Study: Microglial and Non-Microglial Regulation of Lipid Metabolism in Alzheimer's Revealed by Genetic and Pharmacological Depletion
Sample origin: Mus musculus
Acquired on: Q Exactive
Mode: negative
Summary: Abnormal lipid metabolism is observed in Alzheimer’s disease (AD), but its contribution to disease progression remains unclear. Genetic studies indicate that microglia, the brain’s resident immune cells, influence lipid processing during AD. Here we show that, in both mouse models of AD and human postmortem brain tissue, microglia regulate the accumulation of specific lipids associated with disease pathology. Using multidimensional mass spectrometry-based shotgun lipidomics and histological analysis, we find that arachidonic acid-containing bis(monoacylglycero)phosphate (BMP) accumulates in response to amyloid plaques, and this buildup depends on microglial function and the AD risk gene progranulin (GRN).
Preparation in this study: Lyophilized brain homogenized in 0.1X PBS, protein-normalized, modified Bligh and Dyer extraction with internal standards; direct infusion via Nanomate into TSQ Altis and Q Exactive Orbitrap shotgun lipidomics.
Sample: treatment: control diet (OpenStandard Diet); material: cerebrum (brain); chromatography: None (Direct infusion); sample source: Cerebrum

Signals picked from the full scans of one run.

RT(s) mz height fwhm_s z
177 585.231 3.6e4 3 -
177 587.210 3.5e4 4 -
178 667.177 6.3e4 5 1
178 761.047 5.7e4 4 1
178 635.150 5.1e4 5 -
178 928.819 4.3e4 3 -
178 663.218 4.1e4 5 -
178 639.146 3.7e4 5 -
178 607.155 9.8e5 5 1
178 621.171 7.2e5 5 1
178 637.166 5.2e5 5 1
178 595.155 3.3e5 4 1
178 623.150 3.0e5 5 1
178 635.186 2.6e5 5 1
178 651.181 2.5e5 5 1
178 665.161 2.4e5 4 1
178 551.129 2.3e5 7 1
178 679.176 1.9e5 4 1
178 649.202 1.7e5 5 1
178 593.140 1.7e5 6 -
178 695.171 1.2e5 5 -
178 653.161 1.1e5 4 1
178 579.124 1.0e5 6 1
178 665.197 1.0e5 5 1
178 693.192 1.0e5 4 1
178 653.198 9.0e4 4 -
178 651.145 7.5e4 5 -
178 576.983 7.4e4 6 -
178 707.208 6.9e4 4 1
178 709.187 6.4e4 5 -
178 609.172 6.1e4 3 -
178 681.193 6.0e4 4 -
178 681.156 5.2e4 5 -
178 578.902 4.9e4 6 -
178 721.223 4.7e4 4 -
178 723.203 4.7e4 5 -
178 622.990 4.6e4 5 -
178 679.213 4.5e4 4 -
178 733.052 4.2e4 6 -
178 663.010 4.2e4 6 -
178 737.218 4.0e4 4 -
178 747.067 3.5e4 4 -
178 691.176 3.5e4 5 -
178 812.541 3.5e4 4 -
179 559.951 4.4e4 5 -
180 609.135 8.6e4 5 1
180 587.106 8.2e4 7 1
180 677.026 5.0e4 6 -
180 696.175 4.2e4 5 -
180 737.182 3.7e4 4 -
180 697.188 3.4e4 4 -
180 611.150 7.1e5 5 1
180 625.166 1.4e5 7 1
180 603.101 1.2e5 8 1
180 669.156 1.1e5 5 1
180 736.483 7.9e4 7 -
180 565.144 7.6e4 8 -
180 629.116 7.3e4 4 -
180 641.160 7.3e4 5 1
180 594.143 6.1e4 6 -
180 649.021 5.5e4 5 -
180 812.541 5.5e4 3 -
180 823.364 5.2e4 6 -
180 674.273 4.5e4 6 -
180 627.145 4.5e4 4 -
180 630.375 4.1e4 2 -
180 581.139 4.0e4 6 -
180 737.047 3.8e4 8 -
180 792.542 3.8e4 21 -
180 639.183 3.6e4 5 -
180 620.918 3.5e4 12 -
184 776.558 3.6e4 13 -
184 941.802 4.7e4 6 -
185 760.946 8.7e4 85 -
185 812.541 4.4e4 8 -
185 609.948 3.8e4 17 -
186 749.476 6.3e4 32 -
186 748.985 6.2e4 6 -
186 694.954 3.5e4 44 -
188 723.978 3.4e4 31 -
188 810.943 4.1e4 39 -
190 812.539 4.4e4 6 -
192 934.940 3.4e4 37 -
193 953.837 2.1e5 85 -
193 992.921 8.4e4 31 -
194 792.935 3.9e4 23 -
195 960.932 8.7e4 85 1
195 667.586 4.2e4 19 -
195 723.648 3.6e4 18 -
196 764.522 4.8e4 16 -
196 834.582 4.8e4 29 -
196 742.536 4.5e4 3 -
196 744.552 4.2e4 10 -
196 942.925 4.0e4 4 -
196 778.573 3.5e4 9 1
197 876.934 4.4e4 39 -
200 921.847 1.0e5 86 -
200 726.944 5.5e4 34 -
201 982.840 1.7e5 32 1
201 948.839 4.4e4 33 -
202 926.930 1.3e5 84 -
202 693.674 6.5e4 7 -
202 760.484 5.7e4 3 -
202 747.476 5.7e4 2 -
202 724.985 5.4e4 13 -
202 653.634 5.2e4 24 -
202 812.541 5.1e4 13 -
202 879.604 3.7e4 6 -
204 680.662 6.1e4 13 -
204 812.541 5.0e4 8 -
204 659.548 4.5e4 16 -
204 725.993 3.4e4 6 -
204 986.835 1.9e6 86 -
204 748.473 1.7e5 30 -
204 918.832 1.6e5 86 -
204 916.849 1.2e5 31 -
204 666.646 5.7e4 24 -
204 868.948 4.9e4 13 -
204 689.583 4.8e4 28 -
204 598.359 4.8e4 6 -
204 728.376 4.0e4 6 -
204 763.752 3.8e4 6 -
204 737.664 3.5e4 19 1
204 695.617 3.5e4 19 -
206 681.601 6.3e4 24 -
206 653.570 5.5e4 29 -
206 735.721 4.6e4 10 -
206 709.633 4.0e4 28 -
207 821.854 4.4e4 38 -
207 576.953 4.2e4 37 -
209 952.833 1.2e6 86 -
209 886.842 1.1e6 86 -
209 936.935 1.1e5 51 -
209 860.939 1.0e5 91 -
209 988.841 4.5e4 32 -
209 626.950 3.4e4 13 -
212 708.435 4.1e5 30 1
212 709.368 1.4e5 34 1
212 794.544 1.2e5 23 -
212 638.294 5.0e4 33 1
212 976.781 4.9e4 24 -
212 665.349 4.5e4 20 -
212 593.285 3.5e4 27 1
223 795.548 4.7e4 29 -
223 768.529 4.4e4 17 1
223 623.295 4.1e4 32 -
226 973.781 2.5e5 7 1
226 679.358 8.2e4 23 1
226 739.379 7.0e4 24 -
226 795.442 6.7e4 23 1
226 722.451 6.6e4 33 -
226 711.365 4.4e4 31 -
